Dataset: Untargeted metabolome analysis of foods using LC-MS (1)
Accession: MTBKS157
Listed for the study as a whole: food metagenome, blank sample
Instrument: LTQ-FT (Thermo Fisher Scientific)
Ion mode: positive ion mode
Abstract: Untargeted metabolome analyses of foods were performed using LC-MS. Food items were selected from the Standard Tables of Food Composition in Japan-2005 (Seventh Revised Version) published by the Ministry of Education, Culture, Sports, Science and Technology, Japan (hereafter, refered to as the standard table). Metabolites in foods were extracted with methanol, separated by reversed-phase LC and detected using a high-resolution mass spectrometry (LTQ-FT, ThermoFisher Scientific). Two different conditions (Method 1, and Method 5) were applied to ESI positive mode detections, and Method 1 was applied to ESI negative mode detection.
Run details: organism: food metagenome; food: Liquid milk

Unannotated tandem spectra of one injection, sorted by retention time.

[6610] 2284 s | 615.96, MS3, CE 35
INTENSE (over 30%):
578.594; 566.388; 572.127; 522.371; 590.376
MODERATE (10 to 30%):
269.245; 563.044; 484.913; 426.701; 592.353; 574.485; 513.865; 603.852; 216.051; 579.357; 541.249
FAINT (up to 10%):
499.534; 386.471; 602.443; 251.432; 222.816; 515.489; 453.058; 596.441

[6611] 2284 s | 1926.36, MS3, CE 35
INTENSE (over 30%):
1900.152; 1902.261
MODERATE (10 to 30%):
1864.334; 1918.146; 1898.373; 1829.160; 1895.301; 1888.856; 1803.902; 1923.049; 1892.482; 1869.435; 1789.882; 1915.250
FAINT (up to 10%):
1904.288; 1846.041; 1848.063; 1856.780; 1636.983; 1890.289; 1880.081; 1885.765; 1838.682; 1884.381; 1895.974; 1855.360; 1810.192; 1870.768

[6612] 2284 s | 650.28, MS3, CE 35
INTENSE (over 30%):
604.785; 635.020; 613.095; 638.551; 531.542; 640.870; 606.994; 625.574; 590.833; 519.468; 593.767; 454.203; 584.429; 456.353; 536.702
MODERATE (10 to 30%):
601.050; 617.355; 590.230; 635.719; 574.130; 520.141; 633.401; 585.808; 538.959; 560.502; 447.445; 598.118; 612.278

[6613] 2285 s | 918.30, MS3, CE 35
INTENSE (over 30%):
900.795; 860.144; 853.147; 886.738
MODERATE (10 to 30%):
637.484; 840.992; 909.338; 830.266; 577.352; 681.174; 849.517
FAINT (up to 10%):
871.222; 563.375; 619.427

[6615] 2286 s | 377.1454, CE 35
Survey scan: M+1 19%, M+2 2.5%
INTENSE (over 30%):
243.080
MODERATE (10 to 30%):
359.226

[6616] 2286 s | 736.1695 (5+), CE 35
INTENSE (over 30%):
1999.960; 774.678; 874.296; 1984.231; 1993.858; 710.938; 1962.475; 516.828
MODERATE (10 to 30%):
687.376; 1991.138; 1959.644; 1065.603; 846.000; 633.021; 1938.424; 1966.493; 591.906; 817.134; 1066.402; 1997.726; 1991.864; 1985.744; 1965.814; 1954.762; 1972.643
FAINT (up to 10%):
973.621; 805.947; 1928.428

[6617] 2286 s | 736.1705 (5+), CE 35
INTENSE (over 30%):
774.638; 1996.073; 874.468; 1996.991; 710.880
MODERATE (10 to 30%):
1976.266; 1065.661; 687.361; 873.775; 711.560; 1989.520; 516.860; 1994.967; 1924.866; 1974.542; 845.955; 817.424; 1992.611; 591.858; 1871.853; 632.862
FAINT (up to 10%):
1930.921; 1066.414; 1857.110; 1898.589; 847.487; 1968.735; 1030.394

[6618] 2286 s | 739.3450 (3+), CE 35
INTENSE (over 30%):
707.118; 1997.343; 1999.002; 1990.594; 1933.656; 1880.309
MODERATE (10 to 30%):
910.852; 1966.662; 678.567; 959.633; 1964.946; 1984.593; 1976.692; 1946.333; 1996.340; 1908.155; 827.903; 1956.678; 911.679; 645.520; 1954.294; 707.917; 640.032; 1955.125; 701.039; 1993.426; 1985.838; 1981.595

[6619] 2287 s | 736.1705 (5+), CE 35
INTENSE (over 30%):
874.416; 711.017; 774.456; 775.199; 1065.979; 846.191; 516.808
MODERATE (10 to 30%):
1990.768; 1030.547; 633.110; 1991.675; 687.342; 1993.960; 953.357; 1965.565; 847.697; 1975.350; 711.705
FAINT (up to 10%):
817.197; 1922.351; 973.892; 1996.300; 1981.020; 1067.105; 1913.717; 1928.297; 1973.901; 1933.685

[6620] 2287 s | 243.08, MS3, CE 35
INTENSE (over 30%):
200.076; 172.082; 198.011; 225.960
FAINT (up to 10%):
216.070

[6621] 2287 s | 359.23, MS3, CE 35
INTENSE (over 30%):
316.180; 243.205; 341.239
MODERATE (10 to 30%):
323.104; 297.089; 251.997
FAINT (up to 10%):
285.306; 288.235; 311.061; 272.133; 198.224; 214.275; 172.086; 279.962; 258.052; 226.155

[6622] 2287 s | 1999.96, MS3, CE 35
INTENSE (over 30%):
1979.488; 1932.596; 1948.005; 1985.834
MODERATE (10 to 30%):
1964.270; 1984.750; 1981.965; 1943.459; 1997.398; 1983.131; 1967.634; 1941.417; 1963.062; 1947.264; 1987.827; 1971.565; 1972.616
FAINT (up to 10%):
1977.109; 1978.044; 1901.666; 1897.243; 1990.946; 1988.617; 1956.099; 1961.641; 1980.344; 1917.415; 1919.980

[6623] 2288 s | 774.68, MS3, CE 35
INTENSE (over 30%):
633.075
FAINT (up to 10%):
729.896; 623.934; 765.606; 597.433; 284.113

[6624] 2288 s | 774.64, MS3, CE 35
INTENSE (over 30%):
633.129
FAINT (up to 10%):
730.093; 588.722; 765.536; 623.937; 634.134; 756.872; 624.541; 284.184

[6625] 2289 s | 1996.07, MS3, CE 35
INTENSE (over 30%):
1988.474; 1986.296; 1961.920
MODERATE (10 to 30%):
1989.589; 1983.241; 1925.807; 1984.041; 1948.254; 1985.399; 1933.686; 1968.404; 1964.441; 1957.734; 1974.297; 1936.096; 1897.359; 1932.054; 1904.363
FAINT (up to 10%):
1951.134; 1981.221; 1874.282; 1947.461; 1976.950; 1868.702; 1854.870; 1862.318; 1898.375; 1966.611

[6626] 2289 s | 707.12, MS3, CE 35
INTENSE (over 30%):
645.642; 640.570; 575.449
MODERATE (10 to 30%):
634.175; 613.432; 625.571; 584.486; 541.763
FAINT (up to 10%):
701.272; 630.752; 646.396; 686.672; 310.145; 521.219; 611.238; 298.628; 614.733; 691.465

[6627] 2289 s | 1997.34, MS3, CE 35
INTENSE (over 30%):
1960.641; 1977.932; 1970.860; 1973.167; 1988.598; 1987.215; 1907.919; 1933.547; 1976.898; 1995.736
MODERATE (10 to 30%):
1896.199; 1980.775; 1966.168; 1954.967; 1964.884; 1940.125; 1993.615; 1985.208; 1958.064; 1949.091; 1991.765; 1938.773; 1876.188; 1953.676; 1921.713; 1992.577
FAINT (up to 10%):
1975.667; 1854.254

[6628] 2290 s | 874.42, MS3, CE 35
INTENSE (over 30%):
633.086; 817.078
MODERATE (10 to 30%):
758.231; 817.731; 813.279; 774.634; 863.332
FAINT (up to 10%):
861.392; 634.183; 738.505; 833.091; 561.786; 822.801; 394.292; 838.440; 695.367; 843.122; 654.553

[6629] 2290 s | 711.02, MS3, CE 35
INTENSE (over 30%):
687.226; 673.213; 620.377
MODERATE (10 to 30%):
694.826; 635.239; 654.168; 610.556; 687.960; 699.465; 672.542; 690.016; 695.575; 510.537; 411.340; 663.285; 619.106; 701.526
FAINT (up to 10%):
673.909; 682.507; 678.495; 409.368; 341.038; 258.153; 270.103; 354.220; 253.258; 467.376; 594.228

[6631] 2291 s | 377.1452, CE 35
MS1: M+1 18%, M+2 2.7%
INTENSE (over 30%):
243.082
MODERATE (10 to 30%):
359.235

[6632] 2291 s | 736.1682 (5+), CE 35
INTENSE (over 30%):
874.255; 774.478; 710.930; 775.121; 1065.849; 516.845; 633.022
MODERATE (10 to 30%):
846.088; 687.279; 817.263; 1976.761; 953.164; 1983.122; 1030.337; 1992.394; 1923.825
FAINT (up to 10%):
591.907; 1901.208; 1981.570; 1990.526; 1991.749; 1967.901; 1066.690; 973.819; 711.916; 690.670; 1947.675; 799.278

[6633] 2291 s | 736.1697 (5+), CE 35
INTENSE (over 30%):
774.435; 874.263; 711.072; 516.719; 775.222; 1984.574; 1065.856; 633.093
MODERATE (10 to 30%):
1990.714; 1986.380; 1911.438; 846.158; 1992.023; 1030.436; 1912.743; 687.175; 1996.285; 1905.442; 817.566; 953.037; 1998.730; 1066.568; 687.891; 1940.898; 1980.425
FAINT (up to 10%):
690.666; 710.466; 1973.834

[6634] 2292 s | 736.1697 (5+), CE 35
INTENSE (over 30%):
874.414; 774.508; 710.932; 775.170; 516.914
MODERATE (10 to 30%):
1065.860; 633.111; 846.159; 711.581; 687.662; 953.365; 817.275; 1952.193; 591.948
FAINT (up to 10%):
1996.614; 1066.802; 1030.064; 1925.537; 1978.047; 687.050; 1999.838; 973.636; 1995.370; 690.406; 847.506; 1030.789; 776.034; 1902.350

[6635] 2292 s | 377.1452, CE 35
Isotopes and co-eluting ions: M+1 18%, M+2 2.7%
INTENSE (over 30%):
243.125; 244.123
MODERATE (10 to 30%):
359.210; 360.190

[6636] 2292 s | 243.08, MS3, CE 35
INTENSE (over 30%):
200.078; 172.048; 198.004; 225.990
FAINT (up to 10%):
216.042; 190.186

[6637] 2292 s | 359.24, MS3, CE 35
INTENSE (over 30%):
316.275; 243.199; 341.180
MODERATE (10 to 30%):
281.190; 297.097; 315.519; 323.121
FAINT (up to 10%):
252.090; 288.122; 268.150; 317.380; 269.303; 242.138; 199.331; 224.031; 228.181; 311.164; 244.195; 200.115

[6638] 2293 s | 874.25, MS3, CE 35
INTENSE (over 30%):
817.264; 633.114
MODERATE (10 to 30%):
861.220; 848.237
FAINT (up to 10%):
832.912; 746.987; 765.557; 817.900; 412.044; 768.590; 779.757; 443.199; 707.684; 860.197; 532.205; 804.208; 501.247; 775.083; 819.628; 311.316; 446.960; 408.334

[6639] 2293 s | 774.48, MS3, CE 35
INTENSE (over 30%):
633.067
FAINT (up to 10%):
690.917; 729.715; 597.453; 588.372

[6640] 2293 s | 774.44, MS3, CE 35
INTENSE (over 30%):
633.095
MODERATE (10 to 30%):
730.045
FAINT (up to 10%):
765.673; 284.282; 665.719

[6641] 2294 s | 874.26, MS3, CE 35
INTENSE (over 30%):
633.239; 817.209
MODERATE (10 to 30%):
813.314; 515.323; 588.657; 747.021; 597.581; 615.235; 701.230
FAINT (up to 10%):
863.965; 761.018; 616.214; 778.208; 619.131; 599.634; 719.289; 768.890; 753.671; 590.269; 752.205; 551.182; 284.173; 861.552; 779.630; 808.621; 769.711; 807.486; 376.497

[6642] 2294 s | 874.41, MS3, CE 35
INTENSE (over 30%):
633.141; 817.153; 634.097
MODERATE (10 to 30%):
747.139; 624.593; 733.544; 509.328
FAINT (up to 10%):
655.196; 859.620; 588.354; 570.941; 584.944; 694.371; 847.651; 599.932; 833.130; 790.173; 701.440; 748.286; 730.760; 707.185; 588.977; 635.540; 832.505

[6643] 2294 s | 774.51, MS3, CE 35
INTENSE (over 30%):
633.102
MODERATE (10 to 30%):
624.143
FAINT (up to 10%):
730.284

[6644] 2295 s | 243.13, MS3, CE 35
INTENSE (over 30%):
199.978; 172.063; 198.054; 225.955
MODERATE (10 to 30%):
173.101
FAINT (up to 10%):
199.043; 216.125; 201.092

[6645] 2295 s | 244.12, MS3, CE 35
INTENSE (over 30%):
201.017; 199.027; 173.037
MODERATE (10 to 30%):
227.150; 172.068; 198.162
FAINT (up to 10%):
226.520; 199.816

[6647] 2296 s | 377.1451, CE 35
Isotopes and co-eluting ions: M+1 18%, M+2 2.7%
INTENSE (over 30%):
243.085
MODERATE (10 to 30%):
359.192

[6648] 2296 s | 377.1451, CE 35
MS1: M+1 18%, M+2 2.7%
INTENSE (over 30%):
243.083; 244.116
MODERATE (10 to 30%):
359.234
FAINT (up to 10%):
360.210

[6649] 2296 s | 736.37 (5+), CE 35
INTENSE (over 30%):
1999.792; 774.518; 1976.302; 710.940; 874.332; 1893.128
MODERATE (10 to 30%):
1977.094; 633.063; 775.257; 1987.203; 1994.167; 1992.655; 1065.782; 687.045; 1973.053; 516.870; 846.176; 1030.119; 817.361
FAINT (up to 10%):
1904.594; 1066.650; 1990.355; 1980.662; 711.943; 1933.689; 1957.910; 1951.017; 953.408

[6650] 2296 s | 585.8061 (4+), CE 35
INTENSE (over 30%):
636.125; 742.097
MODERATE (10 to 30%):
685.713; 684.037; 535.999; 1996.908; 1989.129; 807.102
FAINT (up to 10%):
806.382; 486.524; 424.614; 1999.110; 1977.176; 637.173; 650.853; 429.808; 521.911; 1928.320; 726.887; 1946.551; 743.065; 1966.075; 1997.918; 1989.968; 627.044; 863.295; 457.391; 686.544

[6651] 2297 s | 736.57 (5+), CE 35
INTENSE (over 30%):
1995.032; 774.667; 874.374; 1983.036; 1967.229; 1990.142
MODERATE (10 to 30%):
1065.719; 516.697; 633.122; 710.918; 1998.371; 711.601; 1855.874; 687.314; 1912.637; 1781.000; 1949.200; 953.166; 1973.849; 775.641; 1030.271; 1968.550; 1953.740
FAINT (up to 10%):
592.036; 767.242; 1887.302; 1971.108; 817.266

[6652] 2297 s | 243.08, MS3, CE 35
INTENSE (over 30%):
199.991; 172.039; 198.036; 226.096
MODERATE (10 to 30%):
216.124
FAINT (up to 10%):
225.431

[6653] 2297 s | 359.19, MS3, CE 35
INTENSE (over 30%):
316.188; 243.195
MODERATE (10 to 30%):
341.205
FAINT (up to 10%):
297.211; 280.061; 281.242; 200.113; 172.139; 285.204; 317.417; 323.327; 272.080

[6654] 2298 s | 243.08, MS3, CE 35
INTENSE (over 30%):
172.089; 200.125; 198.099; 225.910
MODERATE (10 to 30%):
199.106; 226.922; 216.117
FAINT (up to 10%):
172.972; 201.032

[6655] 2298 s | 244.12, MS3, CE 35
INTENSE (over 30%):
172.968; 201.096; 199.114; 226.942
MODERATE (10 to 30%):
171.989; 200.235; 198.317
FAINT (up to 10%):
217.210

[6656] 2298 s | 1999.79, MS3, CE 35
INTENSE (over 30%):
1994.466
MODERATE (10 to 30%):
1991.646; 1988.036; 1948.222; 1985.279; 1883.093
FAINT (up to 10%):
1950.549; 1898.644; 1946.530; 1840.340; 1965.813; 1968.237; 1996.747; 1971.942; 1989.239; 1981.462; 1980.289; 1941.351; 1986.356; 1889.661; 1924.830; 1993.043

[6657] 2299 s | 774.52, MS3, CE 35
INTENSE (over 30%):
632.941; 730.128; 633.611; 588.429
MODERATE (10 to 30%):
330.676; 589.238; 640.270; 469.267; 412.638; 284.024; 518.323; 737.677
FAINT (up to 10%):
766.096; 449.496; 738.970; 624.335; 730.820

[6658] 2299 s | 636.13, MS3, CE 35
INTENSE (over 30%):
627.114; 518.000
MODERATE (10 to 30%):
561.639; 618.160; 504.012
FAINT (up to 10%):
628.190; 509.108; 552.439; 592.826; 553.107; 609.191; 518.888; 530.615; 570.443; 588.539; 499.454; 587.491; 521.583

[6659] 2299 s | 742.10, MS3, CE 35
INTENSE (over 30%):
636.114
MODERATE (10 to 30%):
627.364; 732.961
FAINT (up to 10%):
624.226; 517.909; 610.386; 667.827; 552.527; 561.553; 628.193; 636.934; 643.229

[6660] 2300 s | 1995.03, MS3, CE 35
INTENSE (over 30%):
1993.094; 1987.613; 1976.534; 1953.389; 1980.792; 1960.819
MODERATE (10 to 30%):
1962.759; 1978.287; 1973.998; 1919.351; 1936.205; 1931.867; 1928.102; 1984.086; 1979.318; 1971.683
FAINT (up to 10%):
1991.950; 1939.571; 1824.248; 1970.703; 1972.812; 1991.021; 1949.976; 1955.312; 1945.010; 1965.146; 1874.706; 1876.442

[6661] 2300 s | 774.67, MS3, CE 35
INTENSE (over 30%):
633.110
FAINT (up to 10%):
763.110; 615.041; 712.077

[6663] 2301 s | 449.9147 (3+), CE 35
INTENSE (over 30%):
426.444; 590.580; 517.091; 394.116
MODERATE (10 to 30%):
639.092; 625.196
FAINT (up to 10%):
403.946; 532.018; 616.209; 316.267; 168.990; 580.557

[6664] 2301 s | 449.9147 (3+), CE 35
INTENSE (over 30%):
590.655; 426.490; 517.130; 394.153
MODERATE (10 to 30%):
427.102; 591.571; 639.113; 625.291
FAINT (up to 10%):
518.044; 404.014; 589.477; 615.881; 639.971; 316.125; 540.927; 560.448; 581.746
